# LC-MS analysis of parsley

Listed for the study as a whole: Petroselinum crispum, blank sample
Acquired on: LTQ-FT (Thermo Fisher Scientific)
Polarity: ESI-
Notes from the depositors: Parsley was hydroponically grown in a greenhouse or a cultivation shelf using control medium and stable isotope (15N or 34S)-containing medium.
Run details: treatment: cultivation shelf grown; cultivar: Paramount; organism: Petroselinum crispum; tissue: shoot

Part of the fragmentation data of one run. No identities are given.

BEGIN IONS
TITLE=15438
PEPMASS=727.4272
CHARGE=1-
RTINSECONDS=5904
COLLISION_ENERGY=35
277.262 100
278.182 27
279.309 6
405.398 35
406.241 6
568.426 6
581.417 5
591.611 5
667.271 8
668.593 12
682.332 13
692.328 5
709.397 21
710.375 34
END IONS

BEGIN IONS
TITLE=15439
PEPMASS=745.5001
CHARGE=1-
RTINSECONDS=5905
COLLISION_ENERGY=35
279.312 100
391.109 3
391.806 4
415.476 24
416.367 3
489.386 13
507.379 12
551.310 3
599.777 6
661.145 4
681.068 53
700.677 3
713.195 3
726.840 5
END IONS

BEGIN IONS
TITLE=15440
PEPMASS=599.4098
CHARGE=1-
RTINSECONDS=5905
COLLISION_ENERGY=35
341.337 7
415.298 5
427.342 10
431.262 9
475.841 4
499.412 6
521.781 17
539.721 10
541.431 12
545.102 11
563.453 49
580.516 7
581.558 100
583.404 10
END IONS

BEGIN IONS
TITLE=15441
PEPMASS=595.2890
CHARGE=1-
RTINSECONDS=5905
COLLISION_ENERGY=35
223.063 36
241.070 85
259.189 11
279.294 29
293.361 21
315.107 100
519.383 13
522.571 11
527.298 16
531.123 43
551.506 11
576.238 13
577.447 37
578.388 13
END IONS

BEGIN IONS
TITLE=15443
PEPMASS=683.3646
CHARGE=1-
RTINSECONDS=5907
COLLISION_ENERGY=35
211.126 62
212.133 85
251.316 64
269.228 44
383.386 80
401.241 47
427.357 44
430.113 48
447.063 100
449.439 35
565.446 92
623.221 63
639.225 52
664.797 78
END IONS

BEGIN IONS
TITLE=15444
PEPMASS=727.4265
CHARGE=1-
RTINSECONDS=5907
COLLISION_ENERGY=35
277.234 100
405.071 14
424.363 6
467.347 13
583.655 4
667.539 9
668.413 6
671.804 6
682.716 18
684.105 6
692.516 5
697.629 5
709.973 13
710.730 5
END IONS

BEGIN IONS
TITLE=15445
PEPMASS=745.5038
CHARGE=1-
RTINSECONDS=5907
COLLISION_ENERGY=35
255.262 59
279.348 100
391.387 6
415.260 20
465.294 9
483.336 4
489.452 9
507.349 22
681.140 26
682.420 4
699.246 5
701.854 4
713.670 5
727.527 5
END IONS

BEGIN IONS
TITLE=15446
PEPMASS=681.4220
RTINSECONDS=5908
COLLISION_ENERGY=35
211.171 59
251.233 76
429.245 56
433.486 5
444.283 6
447.353 100
471.329 4
487.199 8
597.401 12
598.587 12
618.665 5
635.234 7
637.382 6
663.805 12
END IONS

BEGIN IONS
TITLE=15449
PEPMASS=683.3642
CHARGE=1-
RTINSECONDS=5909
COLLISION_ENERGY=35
251.224 21
252.208 30
269.219 16
383.350 100
401.376 20
429.397 37
430.222 17
431.399 13
445.377 26
565.536 17
579.896 17
623.408 23
637.086 23
664.958 20
END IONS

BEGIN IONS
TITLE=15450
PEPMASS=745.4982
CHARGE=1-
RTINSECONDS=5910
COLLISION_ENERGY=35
391.400 28
415.348 91
465.407 30
483.481 48
489.092 23
489.716 37
501.282 19
507.334 49
587.308 15
681.098 100
698.910 17
701.631 16
727.581 54
729.692 20
END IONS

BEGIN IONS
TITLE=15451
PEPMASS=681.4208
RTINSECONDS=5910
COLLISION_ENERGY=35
211.128 62
251.302 100
253.046 6
267.162 4
404.402 5
429.335 37
447.244 53
486.978 10
498.351 3
635.296 8
637.381 10
661.345 6
662.784 12
663.629 10
END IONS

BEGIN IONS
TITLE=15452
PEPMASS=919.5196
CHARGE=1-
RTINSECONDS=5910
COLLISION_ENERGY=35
413.237 4
431.370 5
487.458 14
505.425 23
755.694 5
773.622 100
END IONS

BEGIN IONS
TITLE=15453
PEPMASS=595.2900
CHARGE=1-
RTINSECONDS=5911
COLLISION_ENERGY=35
222.968 40
241.071 32
256.238 5
259.153 6
279.204 13
291.309 6
293.192 9
301.300 7
315.167 100
333.107 9
531.082 13
541.546 9
550.578 5
577.573 11
END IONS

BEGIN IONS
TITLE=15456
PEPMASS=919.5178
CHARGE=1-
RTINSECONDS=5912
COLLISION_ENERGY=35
413.361 6
431.281 9
487.307 9
505.366 16
755.569 5
773.612 100
END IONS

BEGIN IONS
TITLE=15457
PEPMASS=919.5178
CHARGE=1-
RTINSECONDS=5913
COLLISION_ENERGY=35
413.337 6
431.429 11
432.405 2
487.381 12
488.327 4
505.399 16
506.444 6
755.607 7
756.615 2
773.549 100
774.566 53
END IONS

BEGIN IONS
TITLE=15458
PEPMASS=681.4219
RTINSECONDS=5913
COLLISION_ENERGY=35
211.114 100
251.311 85
253.126 14
283.160 4
369.895 4
417.359 4
429.266 34
447.200 66
487.192 13
591.856 5
616.384 6
637.673 10
659.025 6
663.601 12
END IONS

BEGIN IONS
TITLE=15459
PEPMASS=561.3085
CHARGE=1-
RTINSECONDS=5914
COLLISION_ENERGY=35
348.292 12
363.370 24
392.929 27
396.710 21
442.076 24
455.137 13
475.010 21
483.460 25
488.986 21
493.420 20
501.960 26
517.445 100
543.665 16
546.719 15
END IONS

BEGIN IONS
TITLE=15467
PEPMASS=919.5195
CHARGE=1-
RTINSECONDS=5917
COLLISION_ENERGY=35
413.353 6
431.326 8
487.442 11
505.372 17
755.648 8
773.561 100
END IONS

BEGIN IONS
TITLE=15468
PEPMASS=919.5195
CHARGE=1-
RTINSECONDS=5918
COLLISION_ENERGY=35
413.376 6
431.301 8
487.394 12
488.439 2
505.390 16
506.373 5
755.572 5
756.622 2
773.603 100
774.667 36
END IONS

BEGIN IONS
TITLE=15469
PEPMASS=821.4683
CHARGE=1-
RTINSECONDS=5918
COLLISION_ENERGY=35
249.245 19
289.358 49
307.273 19
459.308 16
507.328 15
525.320 23
539.264 11
739.492 16
747.520 16
757.422 27
775.385 100
778.025 17
799.079 15
803.349 13
END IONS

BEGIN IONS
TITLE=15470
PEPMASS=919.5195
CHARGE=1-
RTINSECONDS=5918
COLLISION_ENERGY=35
413.450 5
414.337 3
431.347 6
432.336 6
487.372 8
488.387 7
505.401 12
506.432 13
507.450 5
755.831 3
756.569 6
773.773 35
774.638 100
775.564 39
END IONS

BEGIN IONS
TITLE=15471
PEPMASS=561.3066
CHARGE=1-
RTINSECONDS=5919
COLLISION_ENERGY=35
207.230 27
225.031 30
279.298 65
470.978 27
471.691 67
483.334 34
493.217 60
503.581 29
515.188 89
517.365 95
542.875 63
543.643 100
544.555 45
546.595 71
END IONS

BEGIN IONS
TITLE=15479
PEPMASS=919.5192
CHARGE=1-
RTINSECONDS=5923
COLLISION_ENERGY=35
413.399 7
431.393 9
487.429 9
488.494 3
505.358 17
506.423 4
755.496 5
756.565 2
773.572 100
774.583 35
END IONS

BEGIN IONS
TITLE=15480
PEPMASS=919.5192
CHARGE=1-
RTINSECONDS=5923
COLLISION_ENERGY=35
413.342 4
414.307 3
431.344 6
432.399 5
487.387 7
488.389 6
505.403 13
506.359 15
507.363 2
756.550 6
773.724 31
774.585 100
775.633 30
END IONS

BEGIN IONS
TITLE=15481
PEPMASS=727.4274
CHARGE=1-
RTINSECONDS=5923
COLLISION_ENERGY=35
255.185 22
277.301 100
405.363 19
498.499 8
501.598 8
572.009 7
580.624 26
609.405 16
681.092 48
682.833 10
704.810 14
708.374 20
709.326 47
712.612 9
END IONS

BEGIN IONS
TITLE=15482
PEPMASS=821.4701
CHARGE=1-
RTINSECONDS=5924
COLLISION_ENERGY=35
249.248 18
289.363 87
307.372 21
478.356 8
484.405 10
507.322 24
525.388 15
655.626 12
684.486 12
757.405 39
775.369 100
784.774 9
803.159 30
803.797 18
END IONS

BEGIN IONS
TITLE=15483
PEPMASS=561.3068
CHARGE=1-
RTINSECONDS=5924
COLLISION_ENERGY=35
285.277 22
336.139 40
404.203 16
405.368 11
464.330 13
493.272 17
501.771 13
503.340 22
507.452 19
514.886 26
517.457 46
523.669 100
543.034 33
543.662 40
END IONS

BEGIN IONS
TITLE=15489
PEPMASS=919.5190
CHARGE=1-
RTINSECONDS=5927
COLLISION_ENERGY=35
413.363 5
414.342 4
431.330 5
432.503 5
487.413 8
488.431 9
505.425 14
506.414 13
507.485 4
756.539 5
773.697 29
774.587 100
775.607 35
END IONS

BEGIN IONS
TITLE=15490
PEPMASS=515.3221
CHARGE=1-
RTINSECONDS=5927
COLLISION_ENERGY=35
331.397 33
377.734 22
385.331 30
392.965 15
452.929 13
461.381 56
468.459 33
469.575 77
471.192 59
479.284 47
483.283 9
497.440 100
509.204 45
END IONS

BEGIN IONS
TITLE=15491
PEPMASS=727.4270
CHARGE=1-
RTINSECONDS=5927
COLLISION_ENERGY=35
277.305 77
294.770 15
405.190 22
423.451 12
513.485 15
527.091 11
580.675 13
581.396 16
587.232 13
681.381 100
682.463 9
683.230 26
697.468 42
709.510 74
END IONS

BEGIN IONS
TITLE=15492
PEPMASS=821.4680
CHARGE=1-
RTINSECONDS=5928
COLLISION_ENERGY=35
249.281 10
289.256 66
307.360 23
335.348 6
485.341 13
525.390 15
535.818 8
692.800 7
700.981 6
757.577 15
774.009 8
775.357 100
777.537 7
802.668 6
END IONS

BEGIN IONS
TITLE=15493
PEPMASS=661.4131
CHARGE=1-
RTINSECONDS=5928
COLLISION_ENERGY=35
429.516 3
481.534 4
513.606 5
539.286 6
557.225 15
573.484 4
579.611 13
585.254 5
597.238 45
607.584 5
615.375 100
628.159 5
643.616 7
645.299 10
END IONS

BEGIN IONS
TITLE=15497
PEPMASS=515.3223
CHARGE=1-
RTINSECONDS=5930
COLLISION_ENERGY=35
184.226 21
205.197 22
279.094 69
345.207 31
436.502 33
442.861 31
459.287 20
461.697 39
467.281 50
469.538 71
471.501 30
483.433 41
497.124 100
498.544 52
END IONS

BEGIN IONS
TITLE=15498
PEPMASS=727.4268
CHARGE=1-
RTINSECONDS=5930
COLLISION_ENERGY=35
275.342 7
277.215 21
312.019 9
357.283 9
375.455 8
405.330 9
411.069 9
419.174 12
579.701 8
589.604 8
652.412 8
681.179 100
697.545 9
709.621 42
END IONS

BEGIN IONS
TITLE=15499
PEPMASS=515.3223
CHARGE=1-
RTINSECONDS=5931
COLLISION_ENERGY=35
249.254 30
263.224 11
271.173 15
374.354 24
396.315 25
435.740 12
436.656 18
470.070 100
475.220 40
489.480 29
496.070 11
498.280 17
500.520 15
501.457 18
END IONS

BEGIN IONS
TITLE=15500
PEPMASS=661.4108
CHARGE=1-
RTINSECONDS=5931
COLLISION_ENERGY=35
255.209 13
415.409 3
423.428 6
515.680 3
521.368 5
539.103 16
539.713 6
557.596 16
579.351 5
597.255 40
615.277 100
617.299 5
641.935 5
645.368 4
END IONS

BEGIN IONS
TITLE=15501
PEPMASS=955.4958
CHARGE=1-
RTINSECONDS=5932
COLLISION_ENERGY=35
549.542 14
583.267 42
659.395 67
765.709 17
769.347 13
783.509 20
810.971 41
815.480 16
842.878 70
915.116 17
919.536 30
937.257 46
938.481 13
939.334 100
END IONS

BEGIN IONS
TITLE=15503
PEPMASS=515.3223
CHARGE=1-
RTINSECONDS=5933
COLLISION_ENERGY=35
216.907 24
237.170 22
249.157 19
378.798 19
380.945 24
422.347 15
423.213 13
424.740 19
435.515 18
469.416 35
471.247 100
472.266 29
482.320 20
497.681 65
END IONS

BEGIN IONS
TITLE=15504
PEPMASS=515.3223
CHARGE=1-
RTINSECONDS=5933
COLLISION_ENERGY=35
220.210 12
265.212 8
280.109 10
399.204 13
447.349 11
469.839 30
470.537 100
472.264 51
473.445 25
478.885 16
480.295 11
498.451 48
510.262 9
511.156 14
END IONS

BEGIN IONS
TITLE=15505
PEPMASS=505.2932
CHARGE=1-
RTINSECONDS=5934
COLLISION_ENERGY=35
245.004 14
341.291 18
409.277 34
413.236 32
431.345 84
449.356 12
459.051 100
459.701 100
461.273 16
468.874 12
486.655 51
487.301 47
488.055 26
489.579 11
END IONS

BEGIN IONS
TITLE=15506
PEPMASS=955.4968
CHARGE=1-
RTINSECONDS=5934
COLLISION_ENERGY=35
551.233 12
589.491 67
615.028 13
701.583 10
824.918 25
853.045 29
868.394 35
896.286 73
913.423 85
937.474 24
939.210 100
END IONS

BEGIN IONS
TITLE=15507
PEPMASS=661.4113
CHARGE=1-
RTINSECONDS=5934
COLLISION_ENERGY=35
415.302 4
423.461 9
429.272 3
445.439 4
477.291 3
538.849 4
539.477 21
553.598 4
555.181 5
561.251 4
597.134 24
615.314 100
617.625 4
646.365 7
END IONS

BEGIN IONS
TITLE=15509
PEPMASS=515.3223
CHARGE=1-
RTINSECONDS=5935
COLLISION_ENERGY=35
186.240 11
229.039 28
265.000 20
280.223 40
293.120 19
461.333 58
469.786 83
470.525 100
472.029 15
473.674 19
478.257 22
488.533 12
498.513 36
501.740 11
END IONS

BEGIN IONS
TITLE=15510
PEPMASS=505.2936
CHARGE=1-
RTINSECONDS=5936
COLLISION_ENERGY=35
267.019 9
364.275 18
391.238 13
413.338 32
422.177 8
431.496 61
434.304 25
441.215 19
448.245 11
458.840 43
461.434 72
476.797 15
487.272 100
488.053 33
END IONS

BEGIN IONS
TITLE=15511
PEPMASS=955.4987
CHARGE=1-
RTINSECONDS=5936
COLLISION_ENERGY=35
499.480 21
519.654 10
661.630 19
685.251 14
700.189 41
701.230 24
739.245 22
755.501 13
759.340 20
819.623 100
821.844 84
911.286 42
936.060 67
938.772 37
END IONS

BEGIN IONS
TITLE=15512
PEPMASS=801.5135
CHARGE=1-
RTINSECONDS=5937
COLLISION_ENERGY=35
269.155 3
313.382 13
345.382 4
413.403 53
431.398 34
487.384 97
505.391 100
669.388 3
709.631 4
727.559 6
783.257 4
END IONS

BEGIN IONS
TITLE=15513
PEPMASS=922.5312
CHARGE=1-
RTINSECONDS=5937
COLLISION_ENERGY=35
413.497 3
431.362 5
432.254 5
433.476 4
487.277 5
488.380 8
489.419 4
505.288 6
506.379 13
507.436 9
757.651 6
774.424 34
775.523 100
776.464 33
END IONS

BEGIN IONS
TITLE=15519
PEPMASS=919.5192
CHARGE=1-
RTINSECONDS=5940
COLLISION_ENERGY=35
413.470 5
431.322 8
487.444 9
505.425 20
755.592 5
773.531 100
END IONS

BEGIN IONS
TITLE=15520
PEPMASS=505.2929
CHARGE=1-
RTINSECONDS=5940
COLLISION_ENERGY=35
217.227 11
295.320 12
339.305 14
375.124 13
407.096 11
413.403 14
431.357 50
459.561 100
461.060 35
465.446 16
485.042 15
486.830 41
489.729 10
501.134 11
END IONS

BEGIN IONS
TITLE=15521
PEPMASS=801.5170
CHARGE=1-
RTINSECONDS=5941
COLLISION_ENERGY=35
267.193 4
313.369 11
345.381 2
413.325 43
415.401 2
431.353 36
487.366 87
505.372 100
507.373 2
727.631 8
739.213 2
END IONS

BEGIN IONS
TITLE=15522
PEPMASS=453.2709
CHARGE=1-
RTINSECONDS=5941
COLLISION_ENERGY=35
407.385 100
435.175 6
END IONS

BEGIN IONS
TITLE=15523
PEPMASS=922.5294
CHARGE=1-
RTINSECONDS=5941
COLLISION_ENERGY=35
414.290 5
431.273 5
432.348 6
433.427 4
488.492 9
489.495 6
505.302 6
506.327 11
507.460 10
757.500 4
773.744 10
774.811 38
775.614 100
776.575 30
END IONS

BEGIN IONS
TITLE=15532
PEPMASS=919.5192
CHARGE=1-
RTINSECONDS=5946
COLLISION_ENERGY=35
413.374 8
431.397 5
487.353 13
505.369 19
755.564 5
773.544 100
END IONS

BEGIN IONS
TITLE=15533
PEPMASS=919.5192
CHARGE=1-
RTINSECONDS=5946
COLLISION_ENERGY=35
413.352 6
431.340 9
432.406 3
487.378 12
488.385 3
505.377 20
506.408 5
755.563 5
756.677 3
773.569 100
774.565 43
END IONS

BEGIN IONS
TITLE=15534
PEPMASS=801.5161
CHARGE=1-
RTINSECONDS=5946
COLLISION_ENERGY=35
267.244 2
269.142 2
413.345 52
431.428 34
487.446 97
505.465 100
727.540 5
END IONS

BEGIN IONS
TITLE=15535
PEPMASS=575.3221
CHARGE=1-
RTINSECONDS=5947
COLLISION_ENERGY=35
175.028 6
219.208 8
277.283 4
328.210 8
339.071 8
348.339 4
375.255 4
381.075 8
490.713 5
519.380 100
521.599 75
531.447 20
539.053 9
557.356 27
END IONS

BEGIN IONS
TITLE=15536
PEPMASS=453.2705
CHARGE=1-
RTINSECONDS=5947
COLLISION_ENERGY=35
407.339 100
434.968 3
END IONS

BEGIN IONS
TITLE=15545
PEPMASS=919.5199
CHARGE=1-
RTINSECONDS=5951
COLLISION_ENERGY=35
413.323 6
431.388 8
487.471 9
505.380 17
755.648 5
773.521 100
END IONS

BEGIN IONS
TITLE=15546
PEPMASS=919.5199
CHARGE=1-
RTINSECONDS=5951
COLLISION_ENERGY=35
413.340 7
431.369 9
432.366 2
487.416 14
488.472 3
505.399 18
506.465 5
755.634 6
756.602 4
773.562 100
774.562 54
END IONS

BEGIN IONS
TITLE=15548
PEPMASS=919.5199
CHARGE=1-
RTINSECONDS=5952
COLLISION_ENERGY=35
413.366 7
414.480 5
431.462 8
432.382 8
487.351 9
488.502 11
489.388 4
505.450 14
506.409 16
507.442 5
756.656 6
773.725 36
774.611 100
775.549 53
END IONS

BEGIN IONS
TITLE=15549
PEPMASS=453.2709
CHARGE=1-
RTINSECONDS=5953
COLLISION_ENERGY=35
407.419 100
435.017 5
END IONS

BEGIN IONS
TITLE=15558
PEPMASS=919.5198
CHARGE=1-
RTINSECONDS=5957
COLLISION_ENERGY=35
413.303 6
431.377 12
432.349 2
487.371 10
488.416 2
505.369 20
506.432 5
755.521 5
756.445 3
773.526 100
774.546 49
END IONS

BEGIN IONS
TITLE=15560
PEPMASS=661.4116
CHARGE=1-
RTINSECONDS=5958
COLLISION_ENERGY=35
481.433 3
539.471 19
557.349 8
574.578 3
579.594 7
597.465 24
615.216 100
625.871 2
643.547 4
END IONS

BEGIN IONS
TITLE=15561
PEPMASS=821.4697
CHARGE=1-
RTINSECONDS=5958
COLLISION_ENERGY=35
249.252 18
253.121 13
289.245 46
307.243 10
519.399 4
525.295 18
543.396 7
581.168 6
756.808 4
757.455 52
760.780 5
775.378 100
802.606 8
803.570 14
END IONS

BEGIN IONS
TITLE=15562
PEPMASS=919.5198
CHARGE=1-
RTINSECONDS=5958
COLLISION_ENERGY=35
413.378 5
414.390 5
431.324 6
432.447 6
487.453 6
488.389 10
489.458 3
505.334 11
506.360 16
507.515 4
756.566 5
773.547 23
774.572 100
775.570 48
END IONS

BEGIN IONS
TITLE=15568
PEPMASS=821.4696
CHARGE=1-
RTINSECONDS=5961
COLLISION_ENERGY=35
249.175 10
289.285 51
307.298 15
485.135 4
507.222 10
525.200 19
543.242 7
655.650 2
658.408 3
757.178 43
775.283 100
777.043 8
802.629 3
803.558 8
END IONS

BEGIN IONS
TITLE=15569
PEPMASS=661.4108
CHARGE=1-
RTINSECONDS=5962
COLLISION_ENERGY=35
445.442 3
481.238 6
487.386 2
497.465 3
521.511 4
539.299 14
553.841 2
579.335 14
597.437 27
599.569 5
614.710 3
615.373 100
642.894 2
644.174 3
END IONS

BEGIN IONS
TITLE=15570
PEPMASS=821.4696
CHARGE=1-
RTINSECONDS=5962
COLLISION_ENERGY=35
249.128 11
253.238 5
289.226 52
290.036 5
307.243 13
507.237 15
525.203 31
757.359 43
758.385 14
762.423 6
775.271 100
776.192 27
786.503 14
804.279 13
END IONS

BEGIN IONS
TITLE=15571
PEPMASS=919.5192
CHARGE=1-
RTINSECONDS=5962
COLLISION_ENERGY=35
413.301 3
414.380 4
431.331 5
432.280 6
487.435 7
488.385 7
505.401 14
506.418 12
507.516 2
756.613 5
773.670 23
774.609 100
775.567 33
END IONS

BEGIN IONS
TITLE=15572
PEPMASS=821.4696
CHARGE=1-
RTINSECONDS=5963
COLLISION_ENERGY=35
289.289 52
290.350 18
307.159 21
527.148 16
544.297 21
746.633 13
758.304 39
762.682 23
776.325 79
777.323 100
786.686 55
787.698 56
804.318 20
805.409 30
END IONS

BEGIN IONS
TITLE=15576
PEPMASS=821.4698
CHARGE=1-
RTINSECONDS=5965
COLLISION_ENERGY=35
249.235 29
253.118 6
289.198 75
307.294 19
485.173 12
507.236 14
525.253 31
543.293 15
677.277 5
689.309 4
757.336 50
774.587 11
775.286 100
775.917 5
END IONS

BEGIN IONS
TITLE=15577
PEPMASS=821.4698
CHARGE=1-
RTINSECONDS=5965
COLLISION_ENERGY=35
249.142 17
289.174 55
307.226 10
484.987 8
507.377 9
525.116 25
525.949 9
543.356 13
757.268 43
758.334 12
775.295 100
776.399 49
786.562 31
804.594 11
END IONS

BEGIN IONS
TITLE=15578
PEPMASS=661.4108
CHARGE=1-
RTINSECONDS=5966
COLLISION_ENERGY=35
511.442 4
521.679 5
539.405 13
557.030 9
557.671 3
579.337 5
597.337 41
599.816 3
615.373 100
617.279 11
623.433 3
625.831 6
642.445 4
643.398 6
END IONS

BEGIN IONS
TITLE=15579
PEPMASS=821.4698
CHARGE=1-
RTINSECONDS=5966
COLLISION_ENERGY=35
249.170 25
250.089 36
289.302 67
525.588 43
527.215 21
544.516 21
554.294 20
758.179 62
775.766 34
776.371 100
777.416 85
786.627 79
787.519 65
805.474 26
END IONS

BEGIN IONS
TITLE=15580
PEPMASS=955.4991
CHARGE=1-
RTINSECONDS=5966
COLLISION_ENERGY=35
299.209 89
313.164 70
327.268 57
402.069 83
625.358 63
779.879 51
789.932 72
810.980 50
900.854 100
919.023 71
920.662 88
937.782 72
938.722 92
939.329 68
END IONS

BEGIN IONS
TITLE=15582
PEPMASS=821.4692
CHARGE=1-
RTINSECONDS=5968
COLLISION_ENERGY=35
249.180 23
253.174 7
289.218 45
307.331 15
485.001 9
507.310 12
525.224 13
543.331 5
757.316 51
758.357 10
775.278 100
776.450 20
786.721 12
803.381 5
END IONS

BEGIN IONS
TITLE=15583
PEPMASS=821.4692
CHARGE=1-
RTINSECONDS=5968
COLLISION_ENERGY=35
289.262 43
290.338 18
508.576 13
525.269 20
758.229 49
759.262 21
762.521 24
763.596 14
776.314 100
777.166 61
786.812 25
787.682 19
804.689 13
805.677 15
END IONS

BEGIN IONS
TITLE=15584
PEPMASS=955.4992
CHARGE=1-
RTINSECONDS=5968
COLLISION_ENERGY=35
271.339 52
474.338 83
587.221 41
642.894 71
667.684 45
772.487 28
781.245 31
794.334 25
867.041 27
893.497 89
896.954 44
937.515 100
938.768 45
940.018 98
END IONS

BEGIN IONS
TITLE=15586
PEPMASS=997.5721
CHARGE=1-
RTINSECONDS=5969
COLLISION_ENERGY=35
397.241 19
667.438 41
785.864 19
846.580 24
858.967 29
899.318 55
913.498 21
932.987 54
937.613 21
940.045 40
941.995 37
943.177 53
979.241 72
980.653 100
END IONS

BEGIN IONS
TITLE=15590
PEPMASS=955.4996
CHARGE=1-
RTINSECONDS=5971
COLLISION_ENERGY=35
624.607 18
645.406 32
655.846 14
687.837 29
700.623 97
734.054 14
803.292 16
820.697 93
871.384 51
900.096 17
911.348 38
916.175 25
937.348 14
939.268 100
END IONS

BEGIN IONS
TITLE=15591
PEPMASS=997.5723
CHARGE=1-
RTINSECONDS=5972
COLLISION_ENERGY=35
494.350 14
623.208 37
735.590 28
741.814 49
782.420 54
829.783 26
864.284 27
872.289 81
932.042 29
933.146 19
953.447 35
954.249 62
978.951 100
979.594 46
END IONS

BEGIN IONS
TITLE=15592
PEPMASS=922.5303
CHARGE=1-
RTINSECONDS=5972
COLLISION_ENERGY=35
414.429 3
415.354 4
431.384 4
432.363 9
488.438 8
489.268 5
505.441 4
506.390 11
507.459 16
757.597 7
758.665 3
774.482 35
775.572 100
776.552 68
END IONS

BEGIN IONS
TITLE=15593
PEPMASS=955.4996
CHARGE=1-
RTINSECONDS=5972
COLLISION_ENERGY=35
460.212 19
475.134 15
621.482 12
626.526 64
664.251 23
700.579 65
701.438 39
731.997 100
844.485 32
896.414 17
912.264 34
913.656 13
938.201 59
939.868 22
END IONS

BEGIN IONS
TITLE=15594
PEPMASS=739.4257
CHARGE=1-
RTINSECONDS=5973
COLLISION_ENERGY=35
469.410 6
471.362 3
569.336 2
693.298 100
721.452 3
END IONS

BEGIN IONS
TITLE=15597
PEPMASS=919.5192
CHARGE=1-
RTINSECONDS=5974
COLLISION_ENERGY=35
413.433 5
431.356 8
487.462 10
505.456 16
755.415 5
773.606 100
END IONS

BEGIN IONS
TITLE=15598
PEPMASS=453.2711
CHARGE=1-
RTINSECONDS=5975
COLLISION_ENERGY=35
407.425 100
435.123 5
END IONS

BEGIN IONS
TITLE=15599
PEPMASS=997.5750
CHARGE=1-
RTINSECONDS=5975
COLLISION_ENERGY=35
307.130 10
573.379 17
599.384 26
764.701 38
767.658 33
813.579 100
841.506 19
921.637 39
929.641 29
930.828 24
959.750 56
969.986 37
980.527 18
END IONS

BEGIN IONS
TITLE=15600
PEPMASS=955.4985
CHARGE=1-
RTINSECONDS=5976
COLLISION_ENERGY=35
527.959 53
624.257 19
626.351 19
683.733 19
701.524 15
822.289 100
843.962 16
868.663 16
871.674 38
912.689 24
920.372 43
937.273 92
END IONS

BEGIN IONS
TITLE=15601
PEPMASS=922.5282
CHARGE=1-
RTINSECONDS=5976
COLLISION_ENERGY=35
414.364 4
431.337 6
432.359 7
433.388 7
488.488 9
489.452 9
505.336 9
506.373 17
507.415 12
757.580 6
773.756 9
774.751 56
775.629 100
776.565 43
END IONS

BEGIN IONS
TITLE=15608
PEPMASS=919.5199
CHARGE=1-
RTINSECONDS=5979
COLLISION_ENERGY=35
413.408 6
431.394 9
487.448 8
505.364 23
755.601 7
773.619 100
END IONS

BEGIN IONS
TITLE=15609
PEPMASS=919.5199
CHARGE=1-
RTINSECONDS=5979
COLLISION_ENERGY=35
413.378 7
414.436 2
431.340 9
432.464 2
487.476 11
488.537 5
505.373 24
506.358 6
755.537 6
756.686 3
773.553 100
774.546 52
END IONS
